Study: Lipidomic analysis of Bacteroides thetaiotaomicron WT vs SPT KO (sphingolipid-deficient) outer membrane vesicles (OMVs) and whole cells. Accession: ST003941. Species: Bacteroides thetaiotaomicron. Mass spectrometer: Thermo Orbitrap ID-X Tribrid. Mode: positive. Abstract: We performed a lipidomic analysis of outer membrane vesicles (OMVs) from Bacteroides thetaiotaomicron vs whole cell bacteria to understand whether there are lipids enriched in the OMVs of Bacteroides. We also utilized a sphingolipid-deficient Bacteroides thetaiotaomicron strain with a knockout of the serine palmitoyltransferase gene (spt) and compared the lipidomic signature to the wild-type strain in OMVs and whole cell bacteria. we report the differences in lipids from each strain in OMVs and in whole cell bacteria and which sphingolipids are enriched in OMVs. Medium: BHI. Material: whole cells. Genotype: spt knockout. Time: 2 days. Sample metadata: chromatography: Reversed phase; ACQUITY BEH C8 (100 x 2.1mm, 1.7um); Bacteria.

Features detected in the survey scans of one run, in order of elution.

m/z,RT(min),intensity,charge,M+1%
784.442,8.23,3.0e5,-,-
849.480,8.23,2.5e5,-,-
1347.992,8.23,2.4e5,1,72
1378.940,8.23,2.1e5,1,89
550.483,8.23,2.1e5,-,-
1369.935,8.23,2.0e5,1,55
1043.697,8.23,2.0e5,2,78
1342.466,8.23,1.8e5,1,123
1339.468,8.23,1.7e5,2,144
1368.452,8.23,1.6e5,-,-
1371.455,8.23,1.5e5,-,-
1379.441,8.23,1.4e5,2,133
1362.972,8.23,1.3e5,1,98
1342.965,8.23,1.3e5,2,168
1100.221,8.23,1.2e5,-,-
1028.724,8.23,1.2e5,-,-
1189.951,8.23,1.2e5,1,103
765.943,8.23,1.1e5,-,-
770.928,8.23,9.5e4,-,-
586.504,8.23,9.2e4,-,-
1059.176,8.23,8.9e4,-,-
740.444,8.23,8.5e4,-,-
1088.727,8.23,8.0e4,2,141
351.723,8.23,8.0e4,-,-
1097.151,8.23,7.5e4,-,-
1089.732,8.23,7.4e4,-,-
1488.032,8.23,6.6e4,-,-
1074.682,8.23,6.6e4,2,158
743.940,8.23,5.4e4,-,-
1101.162,8.23,5.0e4,-,-
1310.045,8.24,2.9e5,1,83
1032.706,8.24,2.4e5,2,114
718.950,8.24,2.2e5,2,89
823.431,8.24,1.9e5,-,-
1375.939,8.24,1.7e5,-,-
713.579,8.24,1.6e5,-,-
1036.708,8.24,1.5e5,-,-
1376.441,8.24,1.4e5,-,-
837.446,8.24,1.4e5,-,-
674.499,8.24,1.2e5,2,73
734.958,8.24,1.1e5,-,-
1374.945,8.24,9.0e4,-,-
693.974,8.24,8.5e4,-,-
979.438,8.24,7.0e4,-,-
1114.164,8.24,5.9e4,-,-
918.471,8.24,4.8e4,-,-
1029.700,8.25,1.8e5,2,150
1040.689,8.25,1.7e5,-,-
690.976,8.25,1.3e5,-,-
1384.957,8.25,9.5e4,1,96
731.950,8.25,8.5e4,2,138
1039.716,8.25,7.0e4,-,-
1386.431,8.25,6.5e4,2,143
776.480,8.25,6.3e4,-,-
628.552,8.25,6.0e4,-,-
753.494,8.25,5.6e4,-,-
829.448,8.25,1.4e5,-,-
850.484,8.25,1.1e5,-,-
555.444,8.25,9.0e4,-,-
766.442,8.25,7.7e4,-,-
1420.926,8.25,6.7e4,-,-
804.922,8.25,5.5e4,-,-
936.355,8.25,5.5e4,-,-
590.481,8.25,5.4e4,-,-
1028.224,8.25,5.2e4,-,-
595.437,8.26,1.7e5,1,46
838.450,8.26,7.1e4,-,-
749.935,8.26,6.4e4,-,-
905.434,8.26,4.9e4,-,-
824.434,8.26,8.4e4,-,-
720.518,8.26,7.6e4,-,-
849.386,8.26,5.8e4,-,-
698.473,8.26,4.9e4,-,-
593.475,8.27,2.4e5,1,31
1220.901,8.27,5.9e4,-,-
907.405,8.27,5.7e4,-,-
566.478,8.27,4.9e4,-,-
1093.898,8.28,3.0e5,1,81
668.619,8.28,2.4e5,1,38
576.499,8.28,2.1e5,1,44
917.468,8.28,1.1e5,-,-
1105.920,8.28,1.1e5,1,77
588.520,8.28,7.7e4,-,-
865.419,8.28,7.2e4,-,-
1033.862,8.28,7.0e4,1,73
950.371,8.28,6.7e4,-,-
608.447,8.28,6.5e4,-,-
942.372,8.28,5.8e4,-,-
888.401,8.28,5.1e4,-,-
626.216,8.28,7.0e4,-,-
855.498,8.28,6.7e4,-,-
891.418,8.28,6.5e4,1,77
571.505,8.29,2.1e5,1,41
592.494,8.29,1.8e5,1,40
544.494,8.29,9.3e4,-,-
948.787,8.29,6.7e4,1,84
1177.939,8.29,6.6e4,-,-
327.289,8.29,6.5e4,-,-
1176.936,8.29,5.2e4,-,-
736.513,8.30,2.2e5,1,46
597.404,8.30,1.6e5,1,31
520.436,8.30,1.2e5,-,-
1063.852,8.30,1.2e5,1,52
611.420,8.30,1.1e5,-,-
607.945,8.30,8.6e4,-,-
665.392,8.30,8.0e4,-,-
843.464,8.30,8.0e4,-,-
603.421,8.30,7.2e4,1,34
679.407,8.30,5.9e4,-,-
224.128,8.30,5.7e4,-,-
627.522,8.30,4.8e4,-,-
568.494,8.30,1.5e5,-,-
257.211,8.31,1.8e5,-,-
598.504,8.31,1.8e5,1,34
714.507,8.31,1.2e5,1,56
967.758,8.32,9.0e4,1,58
507.441,8.32,8.4e4,-,-
536.165,8.32,2.7e5,1,36
1059.878,8.32,2.4e5,1,67
547.434,8.33,3.0e5,1,39
669.541,8.33,5.1e4,-,-
760.489,8.34,6.1e4,-,-
580.494,8.34,6.0e4,1,50
535.458,8.34,5.8e4,-,-
284.937,8.34,5.4e4,-,-
492.441,8.34,1.7e5,1,38
651.568,8.34,5.8e4,1,53
419.352,8.34,5.5e4,-,-
634.481,8.34,5.1e4,-,-
1009.841,8.35,1.2e5,1,72
475.415,8.35,1.1e5,1,34
604.494,8.35,6.2e4,1,41
504.838,8.35,5.4e4,-,-
440.894,8.35,5.0e4,-,-
609.449,8.36,1.9e5,1,31
400.879,8.36,1.6e5,-,-
310.936,8.36,1.1e5,-,-
352.925,8.36,6.7e4,-,-
716.230,8.36,5.6e4,-,-
372.907,8.36,5.5e4,-,-
536.854,8.36,5.2e4,-,-
298.894,8.36,5.0e4,-,-
288.922,8.36,9.6e4,-,-
474.884,8.36,6.3e4,-,-
478.839,8.36,4.9e4,-,-
338.909,8.37,1.6e5,-,-
386.864,8.37,1.2e5,-,-
302.938,8.37,9.5e4,-,-
454.851,8.37,8.3e4,-,-
350.893,8.37,5.9e4,-,-
462.850,8.37,4.7e4,-,-
455.313,8.38,2.3e5,-,-
282.204,8.38,1.4e5,-,-
468.867,8.38,1.3e5,-,-
392.881,8.38,7.7e4,-,-
442.868,8.38,7.1e4,-,-
346.908,8.38,7.7e4,-,-
426.879,8.38,6.9e4,-,-
482.883,8.38,6.9e4,-,-
860.610,8.38,5.8e4,-,-
436.851,8.38,5.6e4,-,-
420.912,8.38,5.4e4,-,-
374.880,8.38,5.2e4,-,-
748.489,8.38,5.0e4,-,-
488.900,8.38,4.8e4,-,-
633.507,8.39,1.3e5,1,42
324.893,8.39,1.2e5,-,-
256.906,8.39,1.1e5,-,-
282.905,8.39,9.6e4,-,-
364.908,8.39,9.1e4,-,-
406.896,8.39,8.8e4,-,-
428.852,8.39,7.6e4,-,-
246.944,8.39,7.5e4,-,-
260.959,8.39,6.6e4,-,-
234.950,8.39,5.8e4,-,-
530.837,8.39,5.4e4,-,-
378.924,8.39,5.1e4,-,-
414.895,8.40,9.4e4,-,-
326.269,8.40,5.4e4,-,-
270.921,8.40,1.2e5,-,-
612.458,8.40,1.0e5,1,39
859.606,8.40,8.1e4,-,-
736.399,8.40,6.8e4,-,-
656.557,8.40,4.8e4,-,-
628.551,8.40,4.8e4,-,-
606.441,8.41,2.7e5,1,40
457.272,8.41,1.3e5,1,33
674.428,8.41,1.0e5,1,48
318.876,8.41,9.2e4,-,-
742.415,8.41,6.1e4,-,-
688.444,8.41,4.9e4,-,-
456.317,8.42,7.9e4,-,-
450.873,8.42,6.1e4,-,-
456.864,8.42,5.8e4,-,-
358.891,8.43,7.2e4,-,-
452.870,8.44,1.4e5,-,-
454.867,8.44,1.1e5,-,-
469.329,8.44,5.7e4,-,-
609.452,8.45,1.0e5,-,-
956.387,8.45,8.4e4,1,48
857.415,8.45,5.2e4,-,-
888.400,8.46,2.1e5,1,42
801.432,8.46,1.8e5,1,70
790.458,8.46,1.6e5,-,-
914.399,8.46,1.6e5,-,-
861.431,8.46,1.2e5,-,-
920.416,8.46,1.0e5,-,-
775.442,8.46,7.9e4,-,-
752.431,8.46,7.3e4,-,-
807.448,8.46,6.6e4,-,-
823.422,8.46,6.5e4,-,-
1415.938,8.47,2.7e5,2,125
661.513,8.47,1.9e5,1,36
784.943,8.47,1.9e5,-,-
1121.684,8.47,1.7e5,-,-
1061.220,8.47,1.6e5,1,91
400.707,8.47,1.5e5,-,-
377.704,8.47,1.4e5,2,64
428.891,8.47,1.3e5,-,-
789.929,8.47,1.2e5,-,-
712.489,8.47,1.1e5,1,49
1103.197,8.47,9.8e4,2,143
407.715,8.47,8.8e4,-,-
1454.443,8.47,8.6e4,-,-
792.436,8.47,8.2e4,2,97
805.937,8.47,8.1e4,-,-
771.442,8.47,5.9e4,-,-
1400.469,8.47,2.9e5,2,231
820.413,8.47,2.9e5,1,44
1055.204,8.47,2.9e5,2,104
1394.455,8.47,2.6e5,2,217
1418.944,8.47,2.6e5,2,111
1407.953,8.47,2.5e5,2,167
716.955,8.47,2.5e5,-,-
1404.946,8.47,2.3e5,2,140
1369.012,8.47,2.2e5,1,63
750.448,8.47,1.9e5,2,88
928.415,8.47,1.8e5,1,48
753.456,8.47,1.8e5,2,119
1341.991,8.47,1.7e5,1,82
1100.188,8.47,1.4e5,2,158
791.449,8.47,1.4e5,2,120
709.977,8.47,1.4e5,-,-
1245.992,8.47,1.4e5,1,81
768.433,8.47,1.4e5,2,80
1437.432,8.47,1.3e5,2,94
1450.432,8.47,1.2e5,2,130
902.416,8.47,1.1e5,1,51
1122.186,8.47,1.1e5,-,-
1483.920,8.47,1.1e5,1,76
826.429,8.47,1.1e5,-,-
1134.684,8.47,1.1e5,-,-
787.450,8.47,1.1e5,2,78
1107.698,8.47,1.0e5,-,-
358.731,8.47,9.9e4,-,-
1455.921,8.47,9.8e4,-,-
1478.915,8.47,9.6e4,1,108
1129.675,8.47,9.1e4,-,-
867.448,8.47,8.3e4,-,-
863.403,8.47,8.1e4,-,-
757.957,8.47,7.8e4,-,-
1028.748,8.47,7.8e4,-,-
812.443,8.47,7.8e4,-,-
794.458,8.47,7.4e4,2,60
775.492,8.47,7.4e4,-,-
452.686,8.47,7.0e4,-,-
818.433,8.47,6.0e4,2,109
472.694,8.47,5.8e4,-,-
728.454,8.47,5.5e4,-,-
1126.670,8.47,5.4e4,-,-
736.560,8.48,2.8e5,1,43
860.427,8.48,2.8e5,-,-
1366.998,8.48,2.5e5,2,139
1050.229,8.48,1.9e5,2,145
1402.975,8.48,1.8e5,1,41
1118.174,8.48,1.6e5,2,99
1436.932,8.48,1.6e5,1,79
1084.180,8.48,1.4e5,2,96
1410.959,8.48,1.4e5,2,122
1065.711,8.48,1.3e5,-,-
1087.191,8.48,1.3e5,2,111
1039.239,8.48,1.3e5,2,122
1458.925,8.48,1.2e5,-,-
1042.738,8.48,1.2e5,2,135
1433.921,8.48,1.1e5,2,134
1072.212,8.48,1.1e5,2,137
836.422,8.48,1.1e5,2,102
1108.682,8.48,1.0e5,2,107
1031.749,8.48,1.0e5,2,177
1422.453,8.48,1.0e5,-,-
950.371,8.48,9.8e4,1,61
1461.933,8.48,9.3e4,-,-
1152.671,8.48,9.0e4,-,-
1142.676,8.48,8.7e4,-,-
760.465,8.48,7.9e4,2,92
915.403,8.48,7.8e4,-,-
809.435,8.48,7.4e4,2,122
607.491,8.48,6.7e4,-,-
796.440,8.48,6.5e4,-,-
814.452,8.48,6.2e4,-,-
692.998,8.49,2.4e5,2,81
1061.720,8.49,2.2e5,2,64
1053.729,8.49,1.3e5,2,95
1468.917,8.49,1.2e5,-,-
1447.429,8.49,9.6e4,2,95
805.436,8.49,9.1e4,-,-
1104.200,8.49,8.8e4,-,-
1404.473,8.49,8.7e4,-,-
679.554,8.49,7.8e4,-,-
1487.931,8.49,6.7e4,-,-
854.435,8.49,6.1e4,-,-
874.443,8.49,4.9e4,-,-
771.944,8.49,4.8e4,-,-
709.474,8.49,2.8e5,-,-
556.494,8.49,2.2e5,1,35
779.450,8.49,1.8e5,1,38
703.988,8.49,1.5e5,2,83
752.603,8.49,1.4e5,-,-
1121.182,8.49,1.2e5,-,-
964.386,8.49,1.1e5,-,-
711.972,8.49,1.1e5,2,107
789.428,8.49,1.0e5,-,-
802.930,8.49,8.0e4,-,-
864.424,8.49,7.8e4,-,-
1420.950,8.49,7.6e4,-,-
774.413,8.49,5.3e4,-,-
866.445,8.50,1.7e5,-,-
1137.692,8.50,6.9e4,-,-
931.390,8.50,5.7e4,-,-
582.509,8.51,1.2e5,1,43
930.388,8.51,5.2e4,-,-
889.404,8.51,6.4e4,-,-
1061.894,8.52,1.8e5,1,69
825.550,8.53,3.1e5,1,50
847.531,8.53,1.4e5,1,48
863.496,8.53,1.1e5,1,47
752.523,8.53,2.2e5,1,50
732.966,8.53,7.3e4,-,-
585.520,8.54,2.7e5,1,28
490.426,8.54,1.0e5,-,-
1102.804,8.54,8.3e4,-,-
474.403,8.54,4.8e4,-,-
775.476,8.54,2.4e5,-,-
962.803,8.54,1.1e5,-,-
473.399,8.54,9.2e4,-,-
851.462,8.54,8.3e4,1,38
327.289,8.54,6.4e4,-,-
857.480,8.54,5.5e4,1,47
713.506,8.55,2.0e5,1,41
837.447,8.55,1.0e5,1,65
843.464,8.55,8.9e4,1,54
581.562,8.55,7.9e4,-,-
621.961,8.55,7.7e4,2,68
789.492,8.55,6.9e4,1,57
755.393,8.55,5.2e4,-,-
715.379,8.55,4.8e4,-,-
625.435,8.56,2.1e5,1,40
679.407,8.56,1.6e5,1,43
1091.883,8.56,1.5e5,1,73
693.423,8.56,1.2e5,1,39
617.437,8.56,1.2e5,1,51
806.570,8.56,7.9e4,1,49
783.366,8.56,5.7e4,-,-
781.493,8.56,5.6e4,-,-
747.395,8.56,5.5e4,1,67
797.381,8.56,5.4e4,-,-
879.435,8.56,5.0e4,-,-
792.467,8.56,4.8e4,-,-
521.457,8.56,1.2e5,1,42
558.509,8.56,1.2e5,1,34
981.774,8.56,1.0e5,1,62
963.806,8.56,5.1e4,-,-
1087.909,8.57,2.2e5,1,70
1101.801,8.57,7.9e4,-,-
1063.855,8.58,2.3e5,1,61
573.466,8.59,5.6e4,-,-
750.528,8.59,5.4e4,1,66
1137.925,8.59,5.2e4,1,71
458.348,8.59,5.2e4,-,-
606.510,8.60,1.9e5,1,40
758.570,8.60,9.3e4,1,64
618.509,8.60,2.0e5,1,43
599.465,8.60,8.0e4,1,56
738.505,8.60,5.3e4,-,-
470.840,8.60,5.0e4,-,-
665.583,8.63,1.6e5,1,52
442.868,8.63,9.9e4,-,-
762.505,8.63,8.4e4,-,-
553.460,8.63,5.2e4,1,37
585.449,8.64,4.9e4,-,-
452.870,8.64,1.4e5,-,-
457.272,8.64,1.2e5,-,-
586.438,8.64,1.1e5,1,34
443.304,8.64,1.0e5,-,-
450.873,8.64,6.4e4,-,-
587.465,8.65,1.6e5,1,40
788.589,8.65,5.1e4,1,62
970.403,8.66,6.2e4,1,67
446.694,8.66,4.8e4,-,-
860.428,8.66,2.9e5,1,41
